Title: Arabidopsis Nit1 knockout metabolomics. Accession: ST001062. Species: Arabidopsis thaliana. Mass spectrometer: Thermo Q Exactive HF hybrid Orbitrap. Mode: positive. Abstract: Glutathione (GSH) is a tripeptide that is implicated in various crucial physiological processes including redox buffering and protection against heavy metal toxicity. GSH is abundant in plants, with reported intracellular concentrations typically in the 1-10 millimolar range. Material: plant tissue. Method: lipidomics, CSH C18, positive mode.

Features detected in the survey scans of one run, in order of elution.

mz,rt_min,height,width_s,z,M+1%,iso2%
702.2147,3.72,4.4e6,2,1,60,42
879.7215,3.72,1.9e6,2,1,67,-
451.3550,3.72,1.3e6,2,-,-,-
409.7812,3.72,1.1e6,3,2,45,-
159.0305,3.72,7.5e5,33,-,-,-
214.1056,3.72,5.1e5,18,-,-,-
492.3820,3.72,4.9e5,3,-,-,-
945.5558,3.72,3.2e6,2,1,55,19
885.4780,3.72,6.5e5,3,1,50,-
492.4052,3.72,5.2e5,3,1,36,-
475.3790,3.72,5.2e5,2,1,17,-
474.4312,3.72,5.2e5,2,-,-,-
863.4963,3.73,2.6e6,3,1,50,15
401.7836,3.73,1.0e6,5,2,52,-
130.0653,3.73,6.1e5,3,-,-,-
505.4007,3.73,4.4e5,2,1,42,-
940.6004,3.74,3.1e6,2,1,64,20
730.5028,3.75,1.3e6,3,1,47,12
403.3002,3.75,6.6e5,3,1,28,-
902.5817,3.75,5.3e5,2,1,46,-
550.4169,3.75,5.0e5,2,-,-,-
857.5188,3.75,3.9e6,3,-,-,-
533.4147,3.75,6.2e5,4,1,55,-
459.3628,3.75,5.2e5,3,-,-,-
137.8536,3.75,5.2e5,3,-,-,-
307.2424,3.75,5.2e5,4,-,-,-
879.5010,3.76,2.1e6,3,1,52,17
767.4710,3.77,3.9e6,2,1,47,-
772.5498,3.77,3.4e6,3,1,51,-
389.1348,3.77,2.1e6,3,1,24,-
726.5078,3.77,1.8e6,3,1,45,8
667.4325,3.77,1.3e6,3,1,32,-
613.4266,3.77,1.2e6,3,1,36,-
816.5391,3.77,1.1e6,4,1,64,-
567.4207,3.77,1.1e6,3,-,-,-
519.4053,3.77,7.4e5,2,1,36,-
409.3296,3.77,6.1e5,2,-,-,-
404.3740,3.77,5.1e5,3,-,-,-
646.4446,3.77,5.0e5,2,-,-,-
387.3476,3.77,4.9e5,3,-,-,-
789.5154,3.77,4.6e5,2,1,51,-
808.5500,3.77,4.6e6,3,1,47,18
337.2741,3.77,3.7e6,2,1,21,-
585.4122,3.77,3.0e6,3,1,50,10
306.2794,3.77,2.7e6,2,1,19,-
860.6023,3.77,2.4e6,3,1,48,14
784.5128,3.77,1.8e6,2,1,40,14
404.7784,3.77,1.7e6,4,2,57,-
776.5231,3.77,1.4e6,5,1,45,29
757.5505,3.77,1.1e6,2,1,37,-
131.1625,3.77,1.1e6,33,-,-,-
722.5133,3.77,1.1e6,2,1,50,-
714.5081,3.77,9.4e5,2,1,52,-
1147.8372,3.77,6.5e5,2,1,75,-
789.4690,3.77,5.9e5,2,1,61,-
506.4212,3.77,5.1e5,7,-,-,-
421.3224,3.77,5.0e5,7,-,-,-
596.4767,3.77,4.9e5,3,-,-,-
802.5598,3.77,4.5e5,2,1,39,-
820.5217,3.78,9.7e5,2,1,46,28
408.7735,3.78,7.1e5,6,2,56,-
559.4366,3.79,3.1e6,3,1,42,10
766.5483,3.79,1.4e6,3,1,55,18
796.5498,3.79,6.5e5,3,1,49,-
242.1209,3.79,5.6e5,118,-,-,-
734.4982,3.79,5.2e5,3,1,45,-
545.4569,3.79,4.6e5,3,1,42,-
307.2273,3.79,4.6e5,3,-,-,-
716.4357,3.80,9.6e5,4,-,-,-
759.4450,3.80,8.1e5,3,1,58,-
559.4723,3.80,6.0e5,3,1,49,-
836.5294,3.80,5.9e5,2,-,-,-
159.0112,3.80,5.2e5,25,-,-,-
957.5563,3.80,4.9e5,4,1,57,-
214.0778,3.81,1.7e6,45,-,-,-
216.0949,3.81,1.0e6,9,-,-,-
228.1051,3.81,4.8e5,70,-,-,-
615.3687,3.82,4.6e6,2,1,42,12
702.4739,3.82,2.7e6,2,1,50,12
715.4319,3.82,2.5e6,3,-,-,-
782.4979,3.82,2.1e6,3,1,42,-
712.4832,3.82,1.4e6,6,1,19,-
800.5813,3.82,1.3e6,4,-,-,-
441.2980,3.82,9.4e5,5,1,37,-
660.4275,3.82,8.0e5,2,1,35,-
737.4148,3.82,5.8e5,3,-,-,-
770.5334,3.82,5.3e5,4,1,66,-
716.4895,3.82,5.0e5,2,-,-,-
774.5053,3.82,4.2e6,2,1,42,-
597.4136,3.82,1.1e6,2,-,-,-
464.3738,3.82,9.3e5,6,1,41,-
214.0742,3.82,5.1e5,7,-,-,-
141.0006,3.83,3.9e6,13,-,-,-
884.5563,3.83,1.3e6,3,1,54,22
217.0888,3.83,9.8e5,88,-,-,-
188.1328,3.83,5.9e5,3,-,-,-
592.4578,3.84,1.7e6,2,1,42,-
804.5401,3.84,1.5e6,3,1,48,-
395.3677,3.84,1.1e6,2,1,24,-
188.1274,3.84,1.0e6,3,-,-,-
956.6307,3.84,6.4e5,2,-,-,-
816.5774,3.85,1.1e6,2,-,-,-
232.1458,3.85,4.9e5,2,-,-,-
830.5554,3.85,1.9e6,3,1,53,-
826.5966,3.85,1.6e6,2,-,-,-
798.5659,3.85,1.2e6,2,-,-,-
791.5407,3.87,4.6e6,3,-,-,-
834.6131,3.87,2.1e6,3,-,-,-
693.4495,3.87,2.0e6,2,-,-,-
128.0620,3.87,1.6e6,3,-,-,-
461.3262,3.87,1.4e6,3,-,-,-
489.3572,3.87,1.1e6,3,-,-,-
790.5543,3.87,9.0e5,6,-,-,-
146.3600,3.87,4.6e6,3,-,-,-
233.1900,3.87,3.8e6,3,-,-,-
146.3637,3.87,3.7e6,3,-,-,-
602.4759,3.87,3.3e6,2,-,-,-
764.9113,3.87,3.2e6,3,1,58,-
333.2425,3.87,3.0e6,2,-,-,-
309.2424,3.87,2.9e6,2,-,-,-
337.2743,3.87,2.7e6,2,-,-,-
475.3422,3.87,2.6e6,2,-,-,-
305.2112,3.87,2.4e6,2,-,-,-
146.6109,3.87,2.2e6,2,-,-,-
304.2142,3.87,2.1e6,2,-,-,-
501.3583,3.87,2.0e6,2,-,-,-
469.2799,3.87,1.9e6,2,-,-,-
261.2214,3.87,1.6e6,2,-,-,-
146.6144,3.87,1.6e6,3,-,-,-
353.2687,3.88,2.1e6,2,-,-,-
764.1313,3.89,2.1e6,2,-,-,-
515.3741,3.89,1.8e6,2,-,-,-
129.0698,3.89,1.8e6,2,-,-,-
184.0734,3.91,2.7e6,2,-,-,-
596.4774,3.93,1.7e6,5,-,-,-
238.6572,3.94,4.6e6,3,2,17,-
238.9002,3.94,4.3e6,3,-,-,-
238.9079,3.94,2.6e6,3,-,-,-
775.5366,3.94,2.4e6,3,-,-,-
757.5258,3.94,1.1e6,2,-,-,-
937.5873,3.94,8.0e5,2,-,-,-
826.5964,3.96,3.5e6,4,1,56,-
982.6455,3.96,2.9e6,2,1,49,-
830.5560,3.96,1.0e6,3,-,-,-
630.5102,3.96,7.9e5,3,-,-,-
809.5540,3.96,6.9e5,3,-,-,-
712.4845,3.96,6.7e5,2,-,-,-
411.7859,3.97,2.4e6,2,2,59,-
413.8017,3.97,1.2e6,3,-,-,-
420.3194,3.97,7.7e5,2,-,-,-
160.0230,3.97,6.3e5,2,-,-,-
141.0005,3.97,3.9e6,18,-,-,-
236.0742,3.97,9.0e5,3,-,-,-
159.0305,3.97,6.3e5,2,-,-,-
839.4955,3.97,6.1e5,2,-,-,-
214.0744,3.97,5.7e5,2,-,-,-
792.5260,3.98,2.0e6,2,1,44,-
591.4982,3.98,1.6e6,2,1,36,-
208.6313,3.98,1.3e6,3,-,-,-
445.3683,3.98,1.3e6,2,-,-,-
433.3318,3.98,1.2e6,7,-,-,-
208.6375,3.98,8.5e5,2,-,-,-
208.8822,3.98,6.8e5,2,-,-,-
467.3532,3.98,6.0e5,2,-,-,-
489.2621,3.99,6.8e5,3,-,-,-
233.1123,3.99,5.6e5,15,-,-,-
143.1198,4.00,1.0e6,3,-,-,-
190.6265,4.00,5.3e5,4,-,-,-
765.4718,4.01,4.4e6,5,1,57,21
142.8654,4.01,4.1e6,3,-,-,-
190.1303,4.01,3.9e6,3,-,-,-
142.8691,4.01,2.7e6,3,-,-,-
190.3755,4.01,2.5e6,3,-,-,-
787.5236,4.01,2.5e6,4,-,-,-
190.3811,4.01,1.9e6,3,-,-,-
143.1162,4.01,1.6e6,3,-,-,-
415.2249,4.01,1.6e6,3,-,-,-
311.2584,4.01,1.5e6,3,-,-,-
808.5504,4.01,1.5e6,5,-,-,-
830.5924,4.01,1.5e6,3,1,41,-
185.8683,4.01,1.4e6,3,-,-,-
465.2614,4.01,1.0e6,3,-,-,-
185.8735,4.01,9.8e5,3,-,-,-
341.3055,4.01,9.6e5,5,-,-,-
212.6325,4.01,9.0e5,3,-,-,-
608.5256,4.01,7.7e5,4,-,-,-
774.5641,4.01,7.5e5,8,-,-,-
447.2510,4.01,6.7e5,2,-,-,-
186.1193,4.01,6.6e5,3,-,-,-
714.5156,4.01,1.4e6,3,1,40,21
143.3702,4.01,6.9e5,4,-,-,-
366.3734,4.02,2.5e6,3,1,33,-
429.3731,4.02,9.8e5,3,-,-,-
143.3727,4.02,4.6e5,2,-,-,-
764.0180,4.03,2.0e6,3,1,49,-
862.5620,4.03,1.1e6,4,1,30,-
184.1197,4.03,8.6e5,2,-,-,-
184.1249,4.03,5.6e5,2,-,-,-
463.3787,4.03,4.5e5,2,-,-,-
392.7784,4.03,3.6e6,3,2,60,-
942.6159,4.03,2.5e6,3,1,65,26
772.5494,4.03,2.3e6,2,1,50,-
750.5066,4.03,1.7e6,3,1,61,-
615.3690,4.03,1.3e6,3,1,50,-
907.5215,4.03,6.4e5,3,1,82,-
537.4158,4.03,5.2e5,5,-,-,-
876.5611,4.04,3.7e6,3,1,58,20
599.5041,4.04,3.3e6,3,1,53,-
806.5415,4.04,8.8e5,3,1,47,-
816.5396,4.04,6.3e5,3,1,58,-
802.5963,4.05,1.5e6,3,1,46,-
859.5345,4.05,1.5e6,3,-,-,-
855.5000,4.05,1.2e6,3,1,58,19
131.1625,4.05,1.2e6,7,-,-,-
212.6384,4.05,1.0e6,2,-,-,-
602.4790,4.05,4.6e5,8,-,-,-
214.1056,4.05,4.6e5,2,-,-,-
947.5714,4.05,1.0e6,2,1,48,-
182.1275,4.05,5.5e5,2,-,-,-
540.2349,4.05,4.7e5,2,-,-,-
769.4871,4.06,4.0e6,4,1,51,-
959.5715,4.06,2.0e6,4,1,46,21
236.1679,4.06,1.7e6,16,-,-,-
599.4680,4.06,1.2e6,3,1,39,-
686.4773,4.06,8.2e5,4,1,39,-
187.0577,4.06,6.0e5,9,-,-,-
390.7628,4.06,5.2e5,3,2,31,-
881.5160,4.06,4.8e5,3,-,-,-
783.5028,4.07,4.2e6,3,1,48,13
160.0758,4.07,2.4e6,2,1,16,-
156.1133,4.07,7.8e5,12,-,-,-
436.3427,4.07,5.5e5,8,-,-,-
806.5798,4.07,5.1e5,2,-,-,-
281.1654,4.07,5.1e5,11,-,-,-
228.1052,4.07,4.4e5,14,-,-,-
820.5498,4.07,3.8e6,4,1,49,-
410.7784,4.07,1.3e6,4,2,47,-
622.4453,4.07,6.3e5,3,1,41,-
350.2546,4.07,5.6e5,14,-,-,-
597.4884,4.08,2.3e6,4,1,39,-
816.5760,4.08,1.1e6,2,1,36,-
780.4823,4.08,8.3e5,3,1,51,-
214.0742,4.08,5.1e5,6,-,-,-
695.4657,4.09,2.8e6,5,1,41,9
717.4476,4.09,2.4e6,5,1,43,-
722.5343,4.09,1.6e6,2,1,41,17
832.5707,4.09,9.1e5,3,1,49,-
752.5323,4.09,9.0e5,3,1,62,-
300.1449,4.09,8.9e5,11,-,-,-
726.5079,4.09,6.2e5,3,1,55,-
798.5652,4.09,5.9e5,4,1,67,-
427.3941,4.09,5.7e5,2,1,34,-
242.1209,4.09,5.5e5,13,-,-,-
561.4522,4.10,3.6e6,3,1,41,-
768.5641,4.10,2.9e6,3,1,46,13
800.5804,4.10,1.0e6,3,1,52,-
187.0619,4.10,8.0e5,11,-,-,-
543.4418,4.10,6.8e5,3,1,28,-
774.5067,4.10,6.5e5,2,-,-,-
838.5476,4.10,6.2e5,4,1,48,-
761.4616,4.10,5.7e5,2,-,-,-
258.0978,4.10,5.2e5,13,-,-,-
478.3898,4.10,4.8e5,9,-,-,-
205.0862,4.10,4.5e6,17,-,-,-
324.2173,4.10,1.8e6,9,-,-,-
366.2643,4.10,7.4e5,10,1,26,-
561.4885,4.10,5.6e5,3,1,47,-
311.2585,4.10,5.4e5,3,-,-,-
739.4308,4.10,4.7e5,4,1,47,-
403.7706,4.11,3.2e6,3,2,45,-
806.5327,4.11,2.7e6,3,1,47,-
214.0803,4.11,1.1e6,8,-,-,-
188.0550,4.11,5.1e5,9,-,-,-
171.1493,4.11,4.5e5,10,-,-,-
194.1542,4.12,1.7e6,22,-,-,-
408.7735,4.12,5.2e5,2,-,-,-
776.5204,4.13,2.2e6,4,1,42,-
301.1410,4.13,1.1e6,6,1,17,-
795.5035,4.13,1.1e6,5,1,37,19
724.4912,4.13,9.6e5,3,1,44,-
200.0739,4.13,6.9e5,11,-,-,-
750.5053,4.13,9.6e5,3,1,44,-
802.5957,4.13,5.1e5,3,1,51,-
219.0478,4.14,6.7e5,11,-,-,-
968.6322,4.14,5.3e5,3,-,-,-
776.2328,4.15,2.4e6,3,1,62,51
214.0778,4.15,1.3e6,10,-,-,-
214.0994,4.15,1.1e6,8,-,-,-
217.0888,4.15,8.8e5,12,-,-,-
206.0895,4.15,6.4e5,16,-,-,-
521.4571,4.15,5.7e5,3,-,-,-
904.5999,4.16,3.5e6,2,1,54,16
806.5577,4.16,1.6e6,3,1,43,-
909.5547,4.16,1.5e6,3,1,49,-
812.5804,4.16,9.3e5,3,1,50,-
893.5889,4.16,7.5e5,2,1,61,-
160.0230,4.16,5.9e5,9,-,-,-
716.5245,4.16,5.3e5,2,-,-,-
767.4850,4.16,3.8e6,3,1,55,-
589.4832,4.16,2.3e6,2,-,-,-
188.6313,4.16,2.0e6,3,2,12,-
188.6367,4.16,1.4e6,2,-,-,-
698.4758,4.16,9.2e5,2,1,47,-
188.8820,4.16,9.1e5,3,-,-,-
188.8874,4.16,6.5e5,3,-,-,-
554.4941,4.16,5.7e5,2,-,-,-
439.3939,4.16,5.7e5,2,-,-,-
748.5415,4.16,5.0e5,2,-,-,-
190.6288,4.16,4.5e5,3,-,-,-
670.4695,4.17,2.5e6,3,1,46,15
214.1021,4.18,1.1e6,11,-,-,-
447.3473,4.18,7.2e5,6,1,34,-
686.4757,4.18,2.1e6,3,-,-,-
435.3603,4.18,5.5e5,2,-,-,-
793.5594,4.19,3.6e6,3,-,-,-
810.5384,4.19,1.8e6,3,1,58,15
787.4770,4.19,1.6e6,3,1,52,-
599.5049,4.19,1.4e6,2,1,35,-
598.4907,4.19,8.9e5,2,-,-,-
235.2058,4.19,4.6e5,2,-,-,-
192.8722,4.19,4.5e5,3,-,-,-
788.5451,4.20,1.2e6,2,1,47,-
836.6267,4.20,8.5e5,2,-,-,-
749.5196,4.20,3.9e6,3,1,46,-
191.8839,4.20,3.7e6,3,-,-,-
191.8895,4.20,2.5e6,2,-,-,-
308.2951,4.20,1.3e6,2,-,-,-
731.5103,4.20,1.3e6,2,-,-,-
146.8640,4.20,8.9e5,2,-,-,-
146.8676,4.20,7.6e5,2,-,-,-
822.5664,4.20,6.7e5,1,-,-,-
766.9427,4.20,6.1e5,2,-,-,-
233.1901,4.20,5.1e5,2,-,-,-
337.2739,4.21,4.4e6,2,1,25,-
307.2270,4.21,2.7e6,2,1,31,-
808.5591,4.21,1.3e6,2,-,-,-
604.4932,4.21,7.7e5,2,-,-,-
547.4726,4.22,2.6e6,3,1,34,-
736.5134,4.22,2.1e6,3,-,-,-
257.2112,4.24,4.6e6,3,-,-,-
184.0735,4.24,4.3e6,3,-,-,-
195.6364,4.24,3.2e6,3,-,-,-
195.8877,4.24,5.1e5,3,-,-,-
439.3788,4.24,2.7e6,3,1,20,-
124.9999,4.24,1.2e6,3,-,-,-
215.0876,4.24,6.2e5,3,-,-,-
961.5883,4.26,4.0e6,2,1,64,-
686.4766,4.26,3.5e6,3,1,48,-
239.4045,4.26,1.1e6,2,-,-,-
781.9589,4.26,8.9e5,3,-,-,-
239.1534,4.27,2.2e6,2,-,-,-
597.4846,4.27,1.9e6,4,-,-,-
451.3575,4.27,3.7e6,3,-,-,-
819.5724,4.28,3.4e6,5,-,-,-
452.3606,4.28,1.8e6,2,-,-,-
862.6413,4.28,1.6e6,4,1,69,-
925.5323,4.28,1.5e6,3,-,-,-
489.3574,4.28,9.7e5,3,-,-,-
757.5250,4.29,2.7e6,3,-,-,-
153.3678,4.29,2.3e6,4,-,-,-
333.2426,4.29,2.2e6,3,-,-,-
153.3717,4.29,1.6e6,3,-,-,-
822.6004,4.29,1.4e6,5,-,-,-
954.6154,4.29,1.2e6,2,-,-,-
153.6188,4.29,1.1e6,3,-,-,-
261.2215,4.29,1.0e6,2,-,-,-
353.2690,4.29,6.6e5,3,-,-,-
304.2131,4.29,1.4e6,3,-,-,-
503.3737,4.29,1.2e6,3,-,-,-
153.6224,4.29,7.1e5,2,-,-,-
517.3898,4.29,5.0e5,2,-,-,-
630.5089,4.30,2.0e6,4,1,26,-
792.1522,4.30,1.5e6,2,-,-,-
497.3108,4.30,1.3e6,2,-,-,-
543.4056,4.31,1.4e6,2,-,-,-
337.2641,4.31,8.5e5,2,-,-,-
425.8017,4.32,4.7e6,3,2,59,-
143.3693,4.32,1.9e6,3,-,-,-
216.0953,4.32,1.2e6,4,-,-,-
846.5870,4.32,9.5e5,2,-,-,-
143.6204,4.32,8.3e5,3,-,-,-
143.6234,4.32,5.4e5,2,-,-,-
186.3725,4.32,4.5e5,2,-,-,-
767.4846,4.33,2.7e6,3,1,44,-
190.6286,4.33,2.2e6,2,-,-,-
190.6341,4.33,1.4e6,3,-,-,-
143.3729,4.33,1.3e6,2,-,-,-
190.8795,4.33,9.2e5,2,-,-,-
417.3157,4.33,8.8e5,2,-,-,-
190.8847,4.33,5.2e5,2,-,-,-
918.6151,4.33,1.3e6,3,1,49,-
160.0758,4.33,1.1e6,3,-,-,-
311.2587,4.33,8.9e5,3,-,-,-
790.5619,4.34,2.4e6,2,1,54,-
556.4578,4.34,7.5e5,2,-,-,-
143.8733,4.35,6.8e5,3,-,-,-
213.1365,4.35,5.9e5,3,-,-,-
569.4361,4.35,5.8e5,2,-,-,-
143.8767,4.35,5.8e5,2,-,-,-
800.5444,4.35,5.7e5,1,-,-,-
